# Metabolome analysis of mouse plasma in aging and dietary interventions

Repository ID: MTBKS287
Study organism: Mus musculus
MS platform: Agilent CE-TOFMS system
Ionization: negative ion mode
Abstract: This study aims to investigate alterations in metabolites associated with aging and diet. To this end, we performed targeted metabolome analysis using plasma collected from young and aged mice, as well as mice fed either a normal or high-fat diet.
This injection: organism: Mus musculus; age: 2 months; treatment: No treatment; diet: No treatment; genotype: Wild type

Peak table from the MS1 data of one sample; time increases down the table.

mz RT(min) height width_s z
152.063 19.97 1.6e3 7 -
118.412 19.99 2.0e3 9 -
89.027 19.99 1.5e3 27 -
60.427 20.00 4.2e3 7 -
120.983 20.02 2.4e3 5 -
141.014 20.02 1.3e3 9 -
58.815 20.03 4.2e3 5 -
194.988 20.03 3.0e3 13 -
65.996 20.04 1.3e3 11 -
120.344 20.05 4.7e3 9 -
121.220 20.05 2.3e3 6 -
118.729 20.05 1.6e3 6 -
344.976 20.05 1.5e3 82 -
121.951 20.06 1.4e3 4 -
121.675 20.09 1.6e3 5 -
121.521 20.10 1.7e3 8 -
61.654 20.10 1.5e3 7 -
60.184 20.11 6.6e3 16 -
58.611 20.13 3.4e3 8 -
120.894 20.14 2.6e3 5 -
118.071 20.14 1.8e3 6 -
121.739 20.14 1.6e3 5 -
77.022 20.14 1.4e3 8 -
92.190 20.15 4.8e3 5 -
120.862 20.15 2.7e3 7 -
61.135 20.15 2.4e3 12 -
121.791 20.15 1.5e3 9 -
66.000 20.15 1.3e3 9 -
92.335 20.16 3.3e3 5 -
123.989 20.16 1.7e3 7 -
121.515 20.16 1.7e3 6 -
61.413 20.17 1.8e3 3 -
120.203 20.19 6.7e3 11 -
119.987 20.20 6.1e3 5 -
58.918 20.20 3.9e3 7 -
60.527 20.20 3.7e3 7 -
144.990 20.20 2.5e3 21 -
118.122 20.20 1.9e3 7 -
89.027 20.20 1.3e3 6 -
118.456 20.21 1.9e3 5 -
